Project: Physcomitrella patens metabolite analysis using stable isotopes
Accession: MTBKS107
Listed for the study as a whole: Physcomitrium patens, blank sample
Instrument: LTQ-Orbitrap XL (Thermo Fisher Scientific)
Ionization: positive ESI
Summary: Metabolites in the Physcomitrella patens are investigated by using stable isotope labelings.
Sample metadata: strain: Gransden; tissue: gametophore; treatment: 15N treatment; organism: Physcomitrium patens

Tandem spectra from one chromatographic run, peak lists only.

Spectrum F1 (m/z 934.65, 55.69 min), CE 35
m/e | Abund
917.45 | 999
313.30 | 963
338.21 | 827
903.57 | 804
576.64 | 754
657.39 | 705
850.18 | 657
683.65 | 608
645.48 | 596
593.12 | 557

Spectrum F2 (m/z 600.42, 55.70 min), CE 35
m/e | Abund
508.28 | 999
582.50 | 595
507.25 | 312
221.21 | 259
581.65 | 229
222.15 | 118
247.20 | 103
520.30 | 98
490.32 | 97
442.47 | 81

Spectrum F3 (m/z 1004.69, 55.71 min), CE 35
m/e | Abund
724.53 | 999
674.62 | 796
683.47 | 772
575.68 | 754
968.32 | 732
843.00 | 684
639.59 | 670
684.44 | 560
725.62 | 530
923.17 | 519

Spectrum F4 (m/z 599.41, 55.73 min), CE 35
m/e | Abund
507.27 | 999
581.27 | 625
221.14 | 332
391.27 | 115
563.45 | 110
441.36 | 80
377.34 | 62
233.11 | 48
235.16 | 47
364.35 | 47

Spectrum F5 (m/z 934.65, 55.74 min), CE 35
m/e | Abund
875.78 | 999
654.87 | 998
314.31 | 677
917.67 | 610
576.63 | 576
313.30 | 513
470.89 | 513
885.49 | 461
575.58 | 448
871.45 | 438

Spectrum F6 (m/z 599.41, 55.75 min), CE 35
m/e | Abund
508.41 | 999
582.44 | 669
581.66 | 266
507.57 | 226
221.17 | 206
222.12 | 134
391.33 | 121
392.33 | 118
352.26 | 110
564.39 | 108

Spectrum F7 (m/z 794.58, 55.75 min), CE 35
m/e | Abund
615.27 | 999
311.51 | 758
794.60 | 518
727.44 | 442
601.46 | 430
545.50 | 426
776.62 | 319
259.08 | 264
695.47 | 253
615.91 | 234

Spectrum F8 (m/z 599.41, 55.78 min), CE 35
m/e | Abund
507.30 | 999
581.52 | 515
221.11 | 300
580.91 | 136
563.41 | 123
391.36 | 119
441.42 | 76
299.20 | 61
539.24 | 59
489.37 | 52

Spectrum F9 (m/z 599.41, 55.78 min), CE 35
m/e | Abund
508.39 | 999
582.43 | 743
507.39 | 324
221.14 | 267
581.71 | 208
391.32 | 126
222.22 | 103
564.49 | 100
520.31 | 99
540.47 | 96

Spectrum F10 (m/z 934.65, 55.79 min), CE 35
m/e | Abund
917.60 | 999
916.77 | 904
657.57 | 626
656.24 | 525
797.30 | 519
885.09 | 505
563.33 | 500
593.06 | 500
903.40 | 493
575.23 | 484

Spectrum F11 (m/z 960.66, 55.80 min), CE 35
m/e | Abund
683.21 | 999
309.40 | 924
942.69 | 822
914.38 | 710
853.73 | 570
646.11 | 525
385.40 | 434
772.58 | 407
680.37 | 406
601.66 | 369

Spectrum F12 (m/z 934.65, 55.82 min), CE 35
m/e | Abund
313.29 | 999
337.23 | 716
914.77 | 694
901.92 | 669
571.15 | 615
872.77 | 579
866.36 | 577
737.11 | 567
574.77 | 514
822.67 | 433

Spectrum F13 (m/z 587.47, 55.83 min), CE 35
m/e | Abund
569.44 | 999
495.52 | 409
489.48 | 164
477.48 | 141
494.51 | 131
475.40 | 127
513.41 | 120
503.42 | 74
531.47 | 58
551.35 | 54

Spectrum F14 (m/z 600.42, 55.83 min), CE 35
m/e | Abund
508.28 | 999
582.46 | 566
507.21 | 288
581.80 | 264
221.07 | 261
564.51 | 132
222.07 | 106
392.34 | 102
209.30 | 92
520.26 | 91

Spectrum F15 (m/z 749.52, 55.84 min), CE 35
m/e | Abund
587.43 | 999
731.31 | 96
713.41 | 46
695.57 | 40

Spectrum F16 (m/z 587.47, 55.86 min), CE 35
m/e | Abund
569.54 | 999
495.43 | 612
568.91 | 425
570.42 | 398
494.44 | 305
493.44 | 222
489.47 | 219
496.45 | 198
477.45 | 134
503.38 | 133

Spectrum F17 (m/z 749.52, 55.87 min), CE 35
m/e | Abund
587.46 | 999
731.51 | 86
713.39 | 52
695.40 | 35

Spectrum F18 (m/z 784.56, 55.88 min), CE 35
m/e | Abund
591.57 | 999
622.62 | 918
721.59 | 730
687.20 | 687
735.69 | 658
697.34 | 636
608.65 | 551
712.82 | 524
619.46 | 520
461.61 | 515

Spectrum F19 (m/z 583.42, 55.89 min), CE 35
m/e | Abund
565.36 | 999
491.41 | 989
221.06 | 179
477.37 | 133
425.38 | 127
209.25 | 105
385.37 | 105
547.42 | 98
180.98 | 90
445.39 | 86

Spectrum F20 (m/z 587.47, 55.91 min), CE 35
m/e | Abund
569.47 | 999
495.41 | 551
477.56 | 158
489.49 | 146
503.36 | 122
513.49 | 105
475.47 | 98
568.81 | 91
494.35 | 91
461.56 | 61

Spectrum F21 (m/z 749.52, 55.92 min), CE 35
m/e | Abund
587.45 | 999
731.46 | 121
713.62 | 49
607.34 | 34

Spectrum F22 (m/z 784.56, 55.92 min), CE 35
m/e | Abund
724.38 | 999
766.30 | 946
503.26 | 943
735.18 | 857
739.59 | 760
479.41 | 679
533.41 | 659
589.65 | 605
657.51 | 588
441.66 | 561

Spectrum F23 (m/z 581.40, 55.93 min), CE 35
m/e | Abund
565.50 | 999
491.48 | 900
445.38 | 167
415.23 | 167
564.85 | 155
385.51 | 129
477.32 | 110
527.30 | 106
221.12 | 103
541.51 | 96

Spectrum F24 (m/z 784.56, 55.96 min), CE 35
m/e | Abund
591.39 | 999
749.13 | 762
716.91 | 743
590.34 | 695
335.51 | 614
577.30 | 556
440.88 | 543
539.72 | 490
601.17 | 486
383.31 | 477

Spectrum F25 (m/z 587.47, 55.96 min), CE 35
m/e | Abund
569.46 | 999
495.47 | 503
489.42 | 175
475.53 | 125
494.45 | 122
477.52 | 112
513.49 | 90
503.48 | 72
551.43 | 70
517.49 | 62

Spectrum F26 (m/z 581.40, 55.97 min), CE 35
m/e | Abund
565.36 | 999
491.40 | 810
445.41 | 169
415.32 | 123
221.13 | 118
507.49 | 108
261.15 | 105
377.40 | 99
425.37 | 93
364.23 | 87

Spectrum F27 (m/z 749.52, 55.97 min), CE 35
m/e | Abund
587.40 | 999
731.25 | 156
607.44 | 74
713.66 | 51
589.41 | 43
695.58 | 40

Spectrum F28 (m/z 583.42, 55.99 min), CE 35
m/e | Abund
565.33 | 999
491.36 | 343
445.19 | 195
566.47 | 140
385.30 | 138
477.25 | 137
492.37 | 134
221.17 | 90
247.10 | 88
547.30 | 79

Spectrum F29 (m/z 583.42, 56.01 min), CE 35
m/e | Abund
566.42 | 999
492.52 | 548
491.56 | 217
548.36 | 132
504.53 | 116
446.42 | 94
521.05 | 94
221.14 | 81
444.33 | 76
535.28 | 75

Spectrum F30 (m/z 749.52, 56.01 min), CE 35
m/e | Abund
587.50 | 999
731.37 | 160
607.28 | 91
589.24 | 49
713.47 | 46
730.77 | 45
695.42 | 31

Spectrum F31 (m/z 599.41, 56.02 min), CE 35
m/e | Abund
508.39 | 999
582.48 | 981
507.59 | 597
221.19 | 390
581.75 | 264
564.39 | 232
391.17 | 172
392.31 | 143
222.17 | 130
533.61 | 106

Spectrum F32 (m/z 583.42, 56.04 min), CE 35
m/e | Abund
565.27 | 999
491.40 | 310
445.35 | 143
477.21 | 142
221.24 | 139
566.36 | 124
492.39 | 117
385.38 | 106
209.29 | 91
415.38 | 87

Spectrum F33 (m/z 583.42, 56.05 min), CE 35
m/e | Abund
566.37 | 999
492.47 | 563
491.70 | 408
521.24 | 314
446.36 | 198
565.75 | 130
504.42 | 127
526.45 | 109
553.11 | 108
220.97 | 103

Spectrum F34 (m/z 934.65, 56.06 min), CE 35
m/e | Abund
902.69 | 999
916.29 | 782
313.12 | 658
772.92 | 561
592.30 | 560
870.87 | 501
885.22 | 484
915.23 | 482
591.37 | 462
737.47 | 389

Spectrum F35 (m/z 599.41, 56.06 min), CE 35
m/e | Abund
583.57 | 999
509.35 | 713
582.79 | 563
565.42 | 264
508.35 | 262
545.48 | 190
221.24 | 156
300.03 | 151
527.45 | 129
286.36 | 115

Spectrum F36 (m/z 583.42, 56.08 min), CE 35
m/e | Abund
565.37 | 999
491.37 | 340
564.48 | 233
445.41 | 126
492.37 | 119
385.40 | 115
566.54 | 115
221.17 | 109
547.48 | 103
377.18 | 102

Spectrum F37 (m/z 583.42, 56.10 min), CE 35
m/e | Abund
566.42 | 999
492.44 | 680
446.36 | 212
445.46 | 180
363.37 | 168
535.15 | 143
491.49 | 130
565.77 | 116
221.27 | 113
223.12 | 111

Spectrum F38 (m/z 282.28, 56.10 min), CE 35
m/e | Abund
265.14 | 999
247.21 | 745
134.12 | 176
135.17 | 103
149.17 | 93
163.18 | 75
137.15 | 63
170.24 | 56
184.21 | 54
211.13 | 54

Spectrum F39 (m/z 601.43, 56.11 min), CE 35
m/e | Abund
583.37 | 999
509.55 | 836
582.59 | 298
565.38 | 277
508.85 | 270
221.18 | 220
540.95 | 128
545.54 | 112
203.31 | 107
300.26 | 101

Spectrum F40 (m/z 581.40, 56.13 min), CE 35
m/e | Abund
565.34 | 999
491.36 | 269
445.27 | 153
566.50 | 144
385.38 | 113
477.10 | 112
221.32 | 100
415.20 | 98
299.25 | 90
492.37 | 88

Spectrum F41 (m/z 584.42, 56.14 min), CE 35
m/e | Abund
566.37 | 999
492.37 | 559
446.39 | 195
541.37 | 193
363.34 | 185
491.50 | 168
565.64 | 145
535.30 | 124
553.27 | 119
526.34 | 112

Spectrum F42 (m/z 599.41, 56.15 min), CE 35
m/e | Abund
508.49 | 999
581.95 | 479
582.61 | 403
507.72 | 373
221.22 | 299
222.17 | 178
442.42 | 105
551.31 | 103
564.35 | 102
391.33 | 96

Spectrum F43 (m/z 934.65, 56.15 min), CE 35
m/e | Abund
915.56 | 999
654.68 | 735
849.48 | 727
575.42 | 559
779.49 | 524
655.77 | 477
902.18 | 443
867.75 | 440
916.63 | 437
737.03 | 429

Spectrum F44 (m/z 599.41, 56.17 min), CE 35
m/e | Abund
507.39 | 999
538.31 | 737
581.38 | 597
508.44 | 311
221.22 | 296
539.28 | 211
582.45 | 193
580.51 | 186
537.32 | 150
441.36 | 130

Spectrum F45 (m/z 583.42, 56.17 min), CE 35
m/e | Abund
565.33 | 999
491.38 | 495
445.40 | 314
477.27 | 154
209.21 | 116
221.06 | 102
247.34 | 93
377.37 | 81
275.28 | 74
375.42 | 74

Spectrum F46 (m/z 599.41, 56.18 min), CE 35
m/e | Abund
508.43 | 999
582.40 | 410
507.19 | 248
221.14 | 201
581.55 | 183
540.33 | 114
222.20 | 104
564.30 | 89
442.26 | 84
539.28 | 72

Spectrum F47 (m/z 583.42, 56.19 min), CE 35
m/e | Abund
566.25 | 999
492.36 | 412
541.03 | 325
363.18 | 254
446.38 | 227
491.45 | 149
445.36 | 142
535.36 | 138
221.27 | 137
225.18 | 111

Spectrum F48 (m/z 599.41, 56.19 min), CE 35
m/e | Abund
583.39 | 999
509.40 | 813
582.60 | 349
508.44 | 278
565.47 | 273
221.10 | 210
300.24 | 185
521.37 | 130
541.26 | 97
286.33 | 92

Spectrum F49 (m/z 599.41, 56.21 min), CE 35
m/e | Abund
538.29 | 999
507.31 | 495
537.26 | 452
539.29 | 225
581.40 | 184
508.31 | 117
221.15 | 106
582.37 | 73
580.46 | 61
540.34 | 53

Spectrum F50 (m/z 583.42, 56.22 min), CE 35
m/e | Abund
565.34 | 999
491.36 | 477
445.36 | 287
415.25 | 114
547.33 | 110
483.46 | 93
425.25 | 87
247.28 | 85
345.43 | 85
220.97 | 85

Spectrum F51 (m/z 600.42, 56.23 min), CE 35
m/e | Abund
508.37 | 999
582.52 | 479
507.42 | 329
540.36 | 284
581.65 | 266
221.14 | 196
222.25 | 109
564.52 | 106
520.35 | 96
539.39 | 95

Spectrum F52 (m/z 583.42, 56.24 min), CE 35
m/e | Abund
566.26 | 999
492.39 | 391
541.48 | 348
363.40 | 256
362.73 | 207
446.40 | 181
540.77 | 139
491.28 | 138
548.43 | 127
445.56 | 118

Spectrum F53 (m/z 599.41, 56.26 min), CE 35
m/e | Abund
539.31 | 999
507.36 | 873
581.29 | 311
538.36 | 265
540.33 | 140
221.24 | 125
537.47 | 94
563.43 | 72
441.35 | 69
391.41 | 49

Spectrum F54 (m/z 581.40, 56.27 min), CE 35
m/e | Abund
565.47 | 999
491.40 | 319
445.34 | 195
415.44 | 181
221.17 | 119
385.37 | 112
377.39 | 108
547.32 | 102
275.23 | 95
247.29 | 87

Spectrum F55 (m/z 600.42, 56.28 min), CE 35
m/e | Abund
508.38 | 999
540.33 | 692
507.52 | 491
582.39 | 454
539.31 | 191
221.13 | 180
538.15 | 125
581.45 | 115
222.23 | 92
564.42 | 88

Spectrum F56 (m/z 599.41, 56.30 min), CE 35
m/e | Abund
539.29 | 999
507.37 | 472
538.29 | 262
581.41 | 178
540.31 | 126
221.23 | 73
537.34 | 67
563.52 | 45
571.37 | 39
441.41 | 34

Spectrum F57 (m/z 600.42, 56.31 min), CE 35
m/e | Abund
508.49 | 999
540.35 | 915
582.43 | 541
507.60 | 510
539.55 | 387
221.16 | 238
581.39 | 161
541.39 | 150
538.20 | 140
520.20 | 85

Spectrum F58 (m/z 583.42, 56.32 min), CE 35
m/e | Abund
565.51 | 999
491.45 | 586
415.28 | 214
445.40 | 208
547.36 | 163
541.47 | 148
221.18 | 122
377.28 | 117
209.14 | 117
483.43 | 115

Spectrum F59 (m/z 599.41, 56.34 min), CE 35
m/e | Abund
539.30 | 999
538.39 | 857
507.38 | 311
537.55 | 194
581.41 | 131
540.29 | 118
221.15 | 50
571.35 | 38
570.34 | 36
563.40 | 32

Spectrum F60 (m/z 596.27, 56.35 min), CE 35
m/e | Abund
537.35 | 999
536.58 | 297

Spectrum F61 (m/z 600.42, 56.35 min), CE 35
m/e | Abund
540.35 | 999
508.34 | 766
582.46 | 370
507.35 | 268
539.32 | 251
538.49 | 182
581.63 | 146
221.09 | 140
541.33 | 107
441.26 | 74

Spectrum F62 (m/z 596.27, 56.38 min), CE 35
m/e | Abund
537.34 | 999
536.63 | 340
579.20 | 40
569.40 | 31

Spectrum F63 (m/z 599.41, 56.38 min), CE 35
m/e | Abund
539.32 | 999
538.62 | 454
507.37 | 348
581.36 | 184
540.37 | 154
537.45 | 94
221.14 | 59
571.43 | 35
441.32 | 30

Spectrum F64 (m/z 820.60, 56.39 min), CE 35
m/e | Abund
641.37 | 999
337.38 | 549
785.44 | 292
623.64 | 209
609.16 | 197
549.48 | 174
495.44 | 141
788.41 | 122
531.69 | 98
685.06 | 96

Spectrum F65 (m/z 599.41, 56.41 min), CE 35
m/e | Abund
539.34 | 999
538.30 | 355
507.42 | 300
581.36 | 129
540.36 | 117
537.33 | 77
221.25 | 39

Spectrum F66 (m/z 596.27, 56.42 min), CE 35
m/e | Abund
537.33 | 999
536.46 | 250

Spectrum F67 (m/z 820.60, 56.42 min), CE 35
m/e | Abund
641.58 | 999
337.29 | 758
623.51 | 251
802.99 | 209
771.54 | 181
549.50 | 169
774.63 | 149
789.46 | 132
640.90 | 125
767.61 | 101

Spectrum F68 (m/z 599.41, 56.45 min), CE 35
m/e | Abund
539.32 | 999
507.36 | 446
538.44 | 187
581.31 | 161
540.36 | 137
537.51 | 103
221.12 | 73
563.43 | 40
441.35 | 36
571.38 | 36

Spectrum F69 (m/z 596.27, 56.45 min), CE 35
m/e | Abund
537.37 | 999
536.55 | 280

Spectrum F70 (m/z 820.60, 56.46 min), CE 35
m/e | Abund
641.56 | 999
337.35 | 408
623.45 | 118
495.35 | 118
785.21 | 81
788.35 | 79
801.71 | 67
802.63 | 47
503.44 | 34
339.43 | 33

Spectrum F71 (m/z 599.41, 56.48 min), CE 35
m/e | Abund
539.30 | 999
507.33 | 556
538.33 | 189
581.38 | 160
540.30 | 142
537.30 | 81
221.23 | 80
441.46 | 56
563.40 | 46
571.46 | 38

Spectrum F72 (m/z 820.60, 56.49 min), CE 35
m/e | Abund
641.39 | 999
337.39 | 541
802.48 | 204
785.49 | 178
623.51 | 150
771.27 | 135
784.80 | 130
767.48 | 90
803.29 | 73
609.57 | 73

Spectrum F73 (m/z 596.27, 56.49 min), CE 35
m/e | Abund
537.33 | 999
536.46 | 226

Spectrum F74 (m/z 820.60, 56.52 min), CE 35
m/e | Abund
641.46 | 999
337.26 | 430
802.41 | 200
623.61 | 168
549.42 | 130
785.38 | 121
361.23 | 83
789.52 | 47
609.37 | 46
499.24 | 43

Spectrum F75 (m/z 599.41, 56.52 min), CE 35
m/e | Abund
539.27 | 999
507.36 | 916
538.52 | 335
581.53 | 292
221.14 | 142
540.28 | 135
563.42 | 93
537.33 | 81
441.36 | 68
580.92 | 54

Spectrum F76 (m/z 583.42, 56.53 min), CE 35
m/e | Abund
565.38 | 999
491.29 | 390
415.35 | 249
525.38 | 145
221.24 | 139
391.36 | 124
261.33 | 115
547.33 | 112
377.32 | 109
507.50 | 103

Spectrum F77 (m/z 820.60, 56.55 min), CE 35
m/e | Abund
641.42 | 999
337.37 | 508
623.26 | 127
802.38 | 103
785.57 | 102
771.54 | 96
549.39 | 92
803.22 | 80
784.95 | 59
801.65 | 53

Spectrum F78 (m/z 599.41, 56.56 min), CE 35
m/e | Abund
507.40 | 999
538.32 | 937
539.31 | 900
581.37 | 410
221.16 | 145
563.39 | 124
540.34 | 119
537.27 | 117
441.37 | 87
493.30 | 50

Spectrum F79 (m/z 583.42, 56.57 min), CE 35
m/e | Abund
565.44 | 999
491.38 | 395
541.57 | 196
415.41 | 194
391.40 | 189
564.80 | 189
385.33 | 184
365.37 | 156
525.38 | 152
377.37 | 150

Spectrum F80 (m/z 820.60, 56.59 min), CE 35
m/e | Abund
641.53 | 999
337.26 | 499
623.73 | 131
640.81 | 131
785.62 | 131
784.95 | 110
788.49 | 104
802.71 | 98
801.98 | 96
499.32 | 78

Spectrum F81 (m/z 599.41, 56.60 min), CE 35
m/e | Abund
507.38 | 999
539.32 | 854
538.28 | 544
581.38 | 394
221.17 | 168
563.43 | 113
441.42 | 102
537.28 | 95
540.35 | 84
391.33 | 50

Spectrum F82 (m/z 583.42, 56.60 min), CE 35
m/e | Abund
565.37 | 999
491.49 | 287
415.40 | 194
397.27 | 142
541.54 | 128
385.32 | 121
525.32 | 120
365.31 | 117
377.37 | 110
405.26 | 99

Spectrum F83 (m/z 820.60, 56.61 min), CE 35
m/e | Abund
642.66 | 999
641.62 | 481
624.40 | 347
337.34 | 221
495.40 | 196
549.42 | 189
786.29 | 144
338.38 | 138
693.38 | 116
531.45 | 114

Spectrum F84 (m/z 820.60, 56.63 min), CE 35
m/e | Abund
641.46 | 999
337.31 | 473
623.48 | 145
785.32 | 93
361.31 | 51
803.18 | 32

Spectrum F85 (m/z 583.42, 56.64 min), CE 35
m/e | Abund
565.49 | 999
491.50 | 314
415.33 | 255
507.40 | 160
385.37 | 150
261.12 | 148
397.36 | 142
365.38 | 141
525.46 | 140
391.37 | 135

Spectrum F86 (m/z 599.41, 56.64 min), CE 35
m/e | Abund
507.37 | 999
539.28 | 672
538.32 | 581
581.37 | 409
537.63 | 185
221.25 | 178
563.41 | 141
540.31 | 92
441.37 | 83
493.40 | 62

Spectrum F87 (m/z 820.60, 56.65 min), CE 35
m/e | Abund
642.46 | 999
495.40 | 394
338.47 | 320
803.29 | 277
549.46 | 232
337.30 | 152
653.70 | 141
804.15 | 130
705.38 | 125
775.56 | 122

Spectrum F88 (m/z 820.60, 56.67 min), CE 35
m/e | Abund
641.44 | 999
337.29 | 475
623.55 | 139
785.26 | 86
361.23 | 39

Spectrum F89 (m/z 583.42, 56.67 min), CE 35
m/e | Abund
565.39 | 999
415.44 | 217
491.52 | 173
391.45 | 144
385.37 | 142
377.24 | 138
365.27 | 134
525.36 | 120
397.41 | 119
429.22 | 115

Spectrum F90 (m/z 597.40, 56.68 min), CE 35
m/e | Abund
507.43 | 999
538.32 | 574
539.35 | 414
581.45 | 342
221.10 | 138
563.37 | 102
537.46 | 85
441.35 | 72
580.80 | 72
540.40 | 58

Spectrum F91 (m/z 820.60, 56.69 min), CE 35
m/e | Abund
642.55 | 999
337.33 | 447
495.29 | 418
641.77 | 388
549.61 | 222
772.03 | 203
803.51 | 198
550.68 | 182
338.08 | 154
789.83 | 140

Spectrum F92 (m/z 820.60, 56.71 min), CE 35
m/e | Abund
641.43 | 999
337.36 | 435
623.51 | 141
785.31 | 88
361.34 | 42

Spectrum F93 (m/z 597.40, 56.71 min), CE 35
m/e | Abund
507.39 | 999
581.32 | 397
539.34 | 339
221.26 | 145
538.34 | 141
563.47 | 124
441.38 | 78
493.28 | 55
377.26 | 45
415.39 | 36

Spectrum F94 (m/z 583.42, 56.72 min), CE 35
m/e | Abund
565.45 | 999
415.26 | 282
491.38 | 257
385.38 | 195
541.45 | 184
377.22 | 182
507.44 | 180
365.30 | 153
391.42 | 148
564.85 | 143

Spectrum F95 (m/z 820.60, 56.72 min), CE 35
m/e | Abund
642.60 | 999
337.30 | 912
549.34 | 568
338.32 | 551
772.16 | 496
693.25 | 398
495.65 | 378
624.70 | 368
641.59 | 352
803.44 | 300

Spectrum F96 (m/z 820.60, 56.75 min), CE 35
m/e | Abund
641.40 | 999
337.30 | 473
623.55 | 166
785.33 | 77
361.34 | 43
803.21 | 32

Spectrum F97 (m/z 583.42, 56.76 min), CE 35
m/e | Abund
565.34 | 999
491.51 | 245
415.45 | 173
391.40 | 127
261.17 | 123
541.52 | 122
397.42 | 121
377.20 | 112
385.29 | 111
365.34 | 100

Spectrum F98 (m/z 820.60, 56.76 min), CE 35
m/e | Abund
337.28 | 999
641.98 | 934
642.65 | 761
786.43 | 554
338.30 | 364
495.45 | 332
803.49 | 278
361.26 | 259
763.83 | 176
793.75 | 144

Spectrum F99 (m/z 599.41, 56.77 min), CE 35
m/e | Abund
508.35 | 999
507.35 | 489
582.46 | 359
581.56 | 270
221.09 | 128
564.41 | 119
540.33 | 92
563.55 | 73
442.32 | 63
441.27 | 54

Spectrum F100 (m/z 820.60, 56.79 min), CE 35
m/e | Abund
641.40 | 999
337.29 | 493
623.53 | 134
785.23 | 89
361.28 | 54
803.16 | 35
